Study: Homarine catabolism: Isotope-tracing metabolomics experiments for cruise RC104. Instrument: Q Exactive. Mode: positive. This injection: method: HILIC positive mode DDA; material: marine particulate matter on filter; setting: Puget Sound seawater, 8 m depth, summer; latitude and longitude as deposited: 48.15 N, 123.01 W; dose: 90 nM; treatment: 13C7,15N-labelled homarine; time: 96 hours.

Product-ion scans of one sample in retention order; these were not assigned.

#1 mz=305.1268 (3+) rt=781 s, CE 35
305.127  100, 214.971  8, 218.571  6, 237.954  6, 300.054  5
290.439  5, 275.104  4, 237.987  3, 252.930  3, 333.129  3
279.117  3, 170.925  3, 285.119  3, 289.792  2, 245.050  2
285.454  2, 300.132  2, 227.040  2, 240.980  2, 271.185  2
279.452  2, 907.233  2

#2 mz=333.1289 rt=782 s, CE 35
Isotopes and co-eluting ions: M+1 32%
333.129  100, 186.100  10, 286.969  6, 274.115  5, 230.126  5
300.095  4, 197.092  4, 255.097  3, 241.082  3, 211.108  3
268.958  3, 303.118  2, 284.050  2, 224.947  2, 270.271  2

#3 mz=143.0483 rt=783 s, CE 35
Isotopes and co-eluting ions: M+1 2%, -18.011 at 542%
137.998  100, 119.988  44, 60.951  20, 120.033  11, 114.115  8
102.022  6, 118.035  5, 100.112  4, 95.050  4, 97.076  4
93.961  3, 81.027  3

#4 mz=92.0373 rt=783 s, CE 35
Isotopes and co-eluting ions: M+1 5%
52.019  100, 65.027  14, 92.037  12, 63.917  7

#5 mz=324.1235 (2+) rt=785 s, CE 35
324.124  100, 214.663  13, 285.108  11, 333.128  6, 97.029  5
274.959  5, 301.121  3, 256.105  3, 294.617  3, 276.103  3
250.609  3, 262.105  3, 269.095  3, 250.105  3, 284.603  2
112.051  2, 285.610  2, 266.958  2, 251.980  2, 278.101  2
290.100  2, 88.040  2

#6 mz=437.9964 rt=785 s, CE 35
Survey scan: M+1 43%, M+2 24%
333.129  100, 274.960  84, 251.980  43, 274.998  28, 271.855  27
210.075  26, 55.013  23, 195.864  23, 76.063  22, 60.928  21
62.974  21, 85.028  21

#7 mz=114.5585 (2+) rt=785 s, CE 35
72.081  100, 150.977  54, 218.023  25, 132.966  18, 69.071  17
79.055  14, 96.081  13, 98.097  11, 55.055  11, 173.992  10
168.987  10, 70.066  9, 86.097  6, 97.084  6, 75.746  6
194.766  6, 80.058  6, 69.558  5, 85.077  5, 56.966  5
71.069  5, 69.541  5

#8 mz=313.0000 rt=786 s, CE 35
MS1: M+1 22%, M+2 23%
91.055  100, 176.025  96, 158.015  64, 153.010  45, 289.965  45
149.023  40, 134.999  35, 199.042  27, 181.031  26, 289.942  23
193.134  17, 196.985  17, 304.916  14, 84.027  12, 85.038  11
180.787  10, 83.913  10

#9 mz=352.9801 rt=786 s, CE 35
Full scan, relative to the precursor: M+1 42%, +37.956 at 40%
192.989  100, 211.000  70, 216.005  56, 234.017  40, 239.022  33
101.914  13, 305.983  12, 108.123  12, 81.941  11, 56.979  11
167.020  11

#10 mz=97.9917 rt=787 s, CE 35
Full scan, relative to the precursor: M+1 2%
56.966  100

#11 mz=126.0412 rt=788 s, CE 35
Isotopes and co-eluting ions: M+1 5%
102.022  100, 120.033  65, 103.026  62, 121.036  61, 121.015  60
101.025  47, 119.036  45, 103.019  10, 72.047  9, 69.017  8
55.941  7, 53.960  6

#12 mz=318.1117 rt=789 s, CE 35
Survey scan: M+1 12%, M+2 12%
313.106  100, 290.090  82, 295.096  70, 248.044  46, 254.033  25
270.064  21, 288.075  18, 318.112  17, 272.044  16, 272.079  16
230.033  12, 271.992  11, 219.017  10, 268.048  9, 201.006  7
286.058  5, 128.055  5, 295.009  3, 216.017  3, 220.083  3
234.028  3, 293.080  3
